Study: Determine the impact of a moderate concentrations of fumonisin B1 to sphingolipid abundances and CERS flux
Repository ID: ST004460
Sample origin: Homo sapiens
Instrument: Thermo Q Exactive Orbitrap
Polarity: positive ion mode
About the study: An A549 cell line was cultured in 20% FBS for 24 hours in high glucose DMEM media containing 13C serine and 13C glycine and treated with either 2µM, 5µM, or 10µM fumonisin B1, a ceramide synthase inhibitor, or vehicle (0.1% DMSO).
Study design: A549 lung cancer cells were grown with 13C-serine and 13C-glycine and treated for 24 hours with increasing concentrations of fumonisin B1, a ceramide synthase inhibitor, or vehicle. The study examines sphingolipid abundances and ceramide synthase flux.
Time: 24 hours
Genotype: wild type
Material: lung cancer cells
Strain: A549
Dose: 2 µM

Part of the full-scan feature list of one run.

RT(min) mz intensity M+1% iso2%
14.66 647.559 9.0e5 45 9
14.66 888.747 5.6e5 53 -
14.66 557.539 1.6e5 - -
14.67 607.566 1.4e6 40 8
14.67 594.551 1.3e6 - -
14.67 856.680 6.9e5 53 70
14.67 870.827 6.8e5 - -
14.67 897.828 1.9e5 69 -
14.71 894.693 8.1e5 62 18
14.71 595.554 4.9e5 22 -
14.71 1424.958 2.7e5 - -
14.71 1379.979 1.7e5 52 -
14.72 956.865 5.3e5 - -
14.72 556.535 5.0e5 - -
14.72 1465.911 2.3e5 - -
14.73 866.812 6.3e5 - -
14.73 1443.930 5.4e5 96 48
14.73 1378.976 1.6e5 - -
14.74 1399.966 9.9e5 88 40
14.74 565.556 3.4e5 - -
14.74 600.593 2.1e5 46 -
14.75 1421.947 1.9e6 86 39
14.75 634.652 5.6e5 - -
14.75 957.868 3.7e5 - -
14.75 1466.915 2.2e5 54 -
14.76 892.740 2.0e5 57 -
14.76 1002.840 1.6e5 - -
14.77 635.655 2.3e5 - -
14.79 1000.834 6.0e5 72 -
14.81 829.802 2.2e5 - -
14.84 654.667 1.3e6 37 10
14.84 920.709 9.3e5 49 -
14.84 1024.834 5.0e5 79 -
14.84 652.662 4.0e5 - -
14.84 653.665 3.7e5 - -
14.84 676.649 3.5e5 40 -
14.84 946.727 3.4e5 66 -
14.84 696.688 1.9e5 - -
14.86 668.619 5.4e5 53 13
14.86 633.582 4.5e5 54 -
14.86 673.575 3.8e5 53 -
14.86 880.681 2.1e5 71 -
14.87 901.648 1.9e5 - -
14.88 882.688 2.7e5 52 -
14.90 920.312 5.1e5 - -
14.90 921.313 4.9e5 66 42
14.90 1409.948 3.0e5 96 42
14.90 1387.966 1.7e5 - -
14.91 885.674 1.3e6 66 22
14.91 1139.322 1.7e5 71 -
14.92 863.692 1.7e6 61 20
14.92 1404.993 6.2e5 92 -
14.93 678.667 2.8e5 43 -
14.93 1467.008 2.5e5 93 -
14.93 1388.971 1.6e5 62 -
14.93 677.665 1.6e5 - -
14.95 661.590 2.0e5 - -
14.97 551.504 7.4e5 37 -
14.97 1491.927 1.7e5 83 63
14.97 1450.975 1.6e5 37 -
14.98 1447.964 1.1e6 93 46
14.98 1425.982 6.0e5 89 49
14.98 646.650 4.4e5 64 -
14.98 648.657 8.5e5 42 10
14.98 666.667 5.2e5 48 11
14.98 1469.946 3.8e5 88 63
14.98 686.642 2.1e5 - -
14.98 687.646 1.5e5 - -
14.99 688.649 4.1e5 43 -
14.99 664.661 3.0e5 68 -
15.00 922.727 1.6e6 57 21
15.00 845.701 1.7e5 - -
15.01 829.726 8.9e5 57 19
15.01 693.558 3.5e5 52 -
15.01 694.635 3.0e5 56 -
15.01 944.709 2.5e5 59 -
15.01 699.590 1.9e5 44 -
15.02 688.603 8.3e5 50 14
15.02 659.598 2.2e5 47 -
15.04 523.473 2.3e5 39 -
15.04 800.683 2.1e5 37 -
15.05 906.759 2.6e5 51 -
15.06 799.679 4.2e5 - -
15.07 869.743 1.7e6 33 -
15.07 860.711 2.5e5 56 28
15.07 874.699 2.4e5 - -
15.08 1396.002 1.5e5 - -
15.10 873.695 3.7e5 - -
15.10 925.747 1.6e5 39 -
15.11 948.743 3.4e5 64 26
15.12 1375.966 4.5e5 75 37
15.12 1419.930 2.6e5 98 -
15.12 1436.967 2.5e5 53 -
15.13 900.802 2.0e6 - -
15.13 1392.993 1.4e6 84 37
15.13 1397.948 7.5e5 89 36
15.13 1431.009 6.3e5 86 41
15.13 905.758 2.6e5 - -
15.13 1413.981 1.5e5 112 -
15.14 1034.912 2.9e5 - -
15.16 1435.964 3.3e5 - -
15.16 750.625 1.6e5 - -
15.19 749.621 3.1e5 - -
15.21 896.843 6.3e5 - -
15.21 923.844 1.6e5 52 -
15.22 744.666 8.9e5 64 17
15.23 856.716 1.9e5 - -
15.23 1495.961 1.5e5 78 75
15.24 898.789 1.9e6 61 -
15.24 914.763 5.2e5 52 20
15.24 820.849 1.7e5 - -
15.25 594.551 9.5e5 38 8
15.25 886.727 6.1e5 55 18
15.25 575.504 5.7e5 - -
15.25 892.828 5.4e5 - -
15.25 1473.979 4.4e5 97 51
15.25 902.809 3.5e5 - -
15.25 962.818 2.8e5 - -
15.25 1453.001 2.1e5 - -
15.25 1035.916 2.0e5 - -
15.25 1469.024 9.3e5 104 -
15.25 1426.974 4.7e5 31 -
15.26 608.567 3.1e5 - -
15.26 1423.021 2.7e5 - -
15.27 1439.936 2.6e5 80 -
15.28 963.822 2.0e5 - -
15.30 576.507 2.3e5 - -
15.30 740.713 1.7e5 49 -
15.31 1401.982 1.9e6 86 40
15.31 1445.945 1.0e6 100 -
15.31 874.787 6.9e5 59 19
15.31 1467.927 4.9e5 77 -
15.31 913.746 2.0e5 - -
15.32 720.651 1.5e5 62 -
15.33 699.595 9.9e5 38 9
15.34 912.743 3.0e5 - -
15.34 721.578 1.7e5 51 -
15.41 1457.024 2.6e5 99 48
15.42 744.593 1.6e5 52 -
15.43 956.776 4.0e5 43 -
15.43 732.618 2.0e5 51 -
15.43 783.727 1.5e5 - -
15.44 1000.834 5.9e5 - -
15.44 858.732 1.6e5 59 -
15.46 699.607 1.5e5 - -
15.47 890.809 1.6e5 - -
15.50 955.774 5.7e5 - -
15.50 700.658 2.7e5 - -
15.51 678.676 5.0e5 - -
15.51 911.805 3.7e5 - -
15.51 601.520 3.3e5 40 -
15.51 1466.954 2.6e5 53 -
15.51 1495.039 2.5e5 82 -
15.51 701.662 2.1e5 - -
15.51 1487.934 1.6e5 106 73
15.52 662.672 1.3e6 41 9
15.52 1471.961 1.1e6 99 50
15.52 680.683 1.1e6 38 11
15.52 888.803 7.1e5 60 -
15.52 1452.989 6.2e5 24 -
15.52 702.665 6.1e5 42 10
15.52 660.666 5.6e5 - -
15.52 661.669 4.7e5 - -
15.52 694.650 4.0e5 55 -
15.53 679.680 3.6e5 - -
15.53 1495.952 2.0e5 46 -
15.53 1472.463 1.8e5 54 -
15.53 971.748 1.6e5 - -
15.53 1493.943 4.3e5 - -
15.53 944.772 4.2e5 - -
15.53 1407.009 4.0e5 73 40
15.53 1465.952 3.1e5 - -
15.54 1451.986 1.5e6 - -
15.55 636.666 3.0e5 48 -
15.56 1494.947 4.1e5 - -
15.56 1411.963 1.8e5 89 50
15.57 684.614 4.2e5 40 -
15.57 974.730 2.0e5 - -
15.58 584.562 4.4e5 40 -
15.59 899.711 9.2e5 61 21
15.59 825.695 4.4e5 53 18
15.59 669.559 1.8e5 - -
15.59 589.518 1.6e5 - -
15.60 973.727 3.1e5 - -
15.60 858.695 4.3e5 67 110
15.60 896.709 3.5e5 57 -
15.60 915.685 2.6e5 74 27
15.60 941.805 2.3e5 70 -
15.61 665.607 1.7e5 - -
15.62 970.778 6.6e5 - -
15.62 1071.811 1.6e5 84 -
15.64 1724.466 1.7e5 - -
15.65 549.488 4.1e5 - -
15.65 664.603 3.1e5 - -
15.68 522.561 2.2e5 47 -
15.68 1723.468 1.8e5 - -
15.73 1434.028 1.0e6 48 -
15.73 635.598 1.7e5 55 -
15.73 670.635 1.6e5 - -
15.73 1415.997 3.3e5 - -
15.73 994.332 3.0e5 95 71
15.73 1459.962 2.0e5 92 -
15.74 1437.979 5.6e5 89 43
15.74 1051.853 2.6e5 - -
15.75 748.791 2.5e5 55 -
15.75 731.765 2.1e5 67 -
15.76 1433.024 1.1e6 - -
15.76 987.916 4.0e5 - -
15.76 1651.448 2.0e5 62 -
15.76 858.753 1.6e5 - -
15.77 856.745 1.6e6 - -
15.77 1050.850 3.3e5 - -
15.77 898.771 3.2e5 66 -
15.77 1647.451 3.2e5 142 -
15.77 1436.034 1.9e5 - -
15.79 922.724 5.5e5 - -
15.80 968.824 2.1e5 32 -
15.80 1475.995 1.4e6 86 48
15.80 577.520 1.4e6 39 7
15.80 901.806 1.1e6 - -
15.80 1454.013 7.7e5 - -
15.80 871.716 5.5e5 - -
15.80 1497.976 4.8e5 87 58
15.80 1417.001 3.3e5 44 -
15.80 1399.964 3.2e5 79 42
15.80 1456.020 3.2e5 - -
15.80 1519.958 2.3e5 83 -
15.81 857.748 4.5e5 - -
15.81 880.798 2.1e5 - -
15.82 552.507 2.3e5 24 -
15.82 945.733 2.1e5 - -
15.82 1378.985 1.9e5 - -
15.83 853.796 6.9e5 18 -
15.83 1455.016 6.3e5 - -
15.83 1395.008 5.9e5 80 42
15.83 1649.449 3.7e5 79 -
15.83 967.820 3.5e5 - -
15.83 923.728 3.3e5 - -
15.84 872.720 3.1e5 - -
15.85 697.654 2.9e5 22 -
15.85 1646.450 2.2e5 - -
15.85 1377.981 1.8e5 - -
15.86 661.614 4.3e5 44 -
15.87 929.758 6.6e5 63 -
15.87 926.759 6.3e5 63 20
15.87 701.606 2.8e5 50 -
15.87 696.651 5.0e5 - -
15.87 782.724 4.6e5 53 16
15.87 579.536 2.3e5 41 -
15.87 1036.927 1.6e5 83 -
15.88 550.492 1.7e5 - -
15.89 551.504 5.9e5 - -
15.89 1064.804 2.2e5 - -
15.90 724.719 1.8e5 62 -
15.91 1062.942 2.0e5 - -
15.92 986.912 5.2e5 - -
15.92 1065.303 1.7e5 78 -
15.93 1063.804 1.5e5 121 -
15.99 1463.995 3.7e5 87 -
15.99 1442.012 2.1e5 84 46
16.00 1425.980 1.5e6 88 43
16.00 1403.998 8.3e5 86 37
16.00 1447.962 4.9e5 93 -
16.00 984.895 1.6e5 - -
16.01 1459.040 7.4e5 90 46
16.01 1469.943 1.9e5 104 49
16.02 1060.928 2.7e5 - -
16.07 1214.341 4.7e5 58 -
16.10 870.756 1.9e6 61 -
16.10 1213.841 6.9e5 - -
16.10 938.819 4.4e5 - -
16.10 875.711 2.9e5 52 -
16.10 1061.931 2.3e5 - -
16.10 688.632 1.7e5 - -
16.10 942.704 1.7e5 - -
16.10 2408.651 1.5e5 - -
16.11 722.666 5.7e5 53 -
16.11 1211.842 4.0e5 165 -
16.11 727.621 3.5e5 58 -
16.12 999.742 3.0e5 - -
16.13 1213.341 7.7e5 - -
16.13 872.762 3.7e5 - -
16.13 687.629 3.3e5 - -
16.14 997.798 1.9e5 - -
16.16 1128.317 1.9e6 99 96
16.16 944.771 1.3e6 67 -
16.16 996.794 7.3e5 - -
16.16 619.543 5.4e5 46 -
16.16 926.730 4.0e5 41 -
16.16 1214.841 3.7e5 - -
16.17 614.587 3.4e5 - -
16.17 939.822 3.0e5 - -
16.17 1032.897 1.9e5 - -
16.17 1000.746 1.9e5 - -
16.17 941.700 1.8e5 - -
16.17 1211.341 1.8e5 - -
16.17 949.726 1.7e5 84 -
16.17 950.758 1.6e5 - -
16.19 925.727 6.1e5 - -
16.19 1497.055 5.5e5 91 -
16.19 1001.837 4.9e5 - -
16.19 1475.984 4.4e5 - -
16.19 575.504 4.2e5 - -
16.21 1502.010 2.1e5 92 -
16.21 735.548 6.5e5 53 15
16.21 697.592 2.5e5 58 -
16.21 982.792 2.4e5 - -
16.21 983.884 2.3e5 - -
16.21 838.823 2.0e5 - -
16.22 1432.020 7.4e5 42 -
16.22 978.840 6.1e5 - -
16.22 576.507 2.3e5 - -
16.22 1467.967 2.2e5 105 -
16.23 1411.205 3.6e5 119 61
16.24 1473.977 9.9e5 - -
16.24 1455.005 5.1e5 - -
16.25 1430.013 1.8e6 85 -
16.25 1496.962 4.8e5 - -
16.25 371.358 2.5e5 - -
16.28 1454.001 1.3e6 - -
16.28 1497.967 1.9e5 - -
16.28 1489.949 1.6e5 98 53
16.28 1474.980 9.4e5 - -
16.28 1495.958 4.4e5 - -
16.28 1451.052 2.7e5 - -
16.28 1510.357 2.3e5 131 94
16.28 925.789 1.6e5 - -
16.28 1474.478 1.6e5 - -
16.32 1026.850 5.7e5 74 -
16.32 982.881 3.3e5 - -
16.32 1610.513 2.8e5 - -
16.32 979.844 1.7e5 - -
16.33 1409.024 1.6e5 108 -
16.34 1485.055 1.8e5 - -
16.34 844.784 1.7e5 - -
16.35 344.225 1.7e5 - -
16.35 729.677 1.6e5 67 -
16.35 539.498 1.6e5 - -
16.36 843.781 3.4e5 - -
16.36 628.375 2.7e5 36 -
16.36 854.798 1.8e5 - -
16.37 812.765 1.1e6 - -
16.37 556.535 9.6e5 48 -
16.37 834.700 8.5e5 59 14
16.37 1609.508 3.2e5 - -
16.37 2018.544 2.5e5 - -
16.37 338.342 2.1e5 - -
16.38 847.759 1.2e6 36 -
16.38 838.787 4.1e5 59 -
16.38 981.789 3.0e5 - -
16.38 2020.544 2.0e5 83 -
16.38 1028.856 1.7e5 - -
16.38 1611.514 1.6e5 - -
16.38 1486.059 1.5e5 - -
16.39 809.743 3.6e5 - -
16.40 817.720 1.7e5 - -
16.40 1674.546 1.6e5 - -
16.43 808.740 6.8e5 - -
16.43 620.566 4.5e5 46 -
16.43 922.859 4.5e5 - -
16.43 851.711 3.4e5 - -
16.43 2019.545 2.3e5 - -
16.43 2017.545 1.5e5 - -
16.43 914.758 1.5e5 - -
16.44 940.778 3.0e5 72 -
16.48 918.844 3.5e5 - -
16.48 921.856 1.9e6 - -
16.48 775.637 4.3e5 54 21
16.48 772.688 2.7e5 - -
16.48 1522.978 2.7e5 - -
16.49 770.682 1.5e6 - -
16.49 608.567 1.6e5 54 -
16.50 1457.032 7.1e5 - -
16.50 1502.000 3.0e5 - -
16.51 1476.065 5.5e5 31 -
16.52 1521.974 2.7e5 - -
16.53 1435.040 3.9e5 - -
16.54 1478.011 1.6e6 94 44
16.54 1456.029 8.4e5 - -
16.54 771.685 8.4e5 - -
16.54 603.535 6.5e5 45 -
16.54 1499.992 5.4e5 102 -
16.54 1458.036 3.9e5 39 -
16.54 601.519 2.3e5 37 -
16.54 852.714 1.9e5 - -
16.54 1439.995 1.9e5 98 53
16.54 1523.983 1.6e5 - -
16.55 1436.043 3.7e5 52 -
16.56 1481.021 2.5e5 - -
16.59 975.742 4.1e5 - -
16.59 1430.389 1.7e5 55 -
16.60 901.726 4.3e5 - -
16.60 991.716 1.6e5 - -
16.62 897.732 5.6e5 - -
16.62 1015.947 1.9e5 - -
16.62 1278.265 1.8e5 54 -
16.62 932.865 1.6e6 - -
16.62 1424.393 6.2e5 118 -
16.62 902.730 3.4e5 - -
16.62 1006.881 3.1e5 86 -
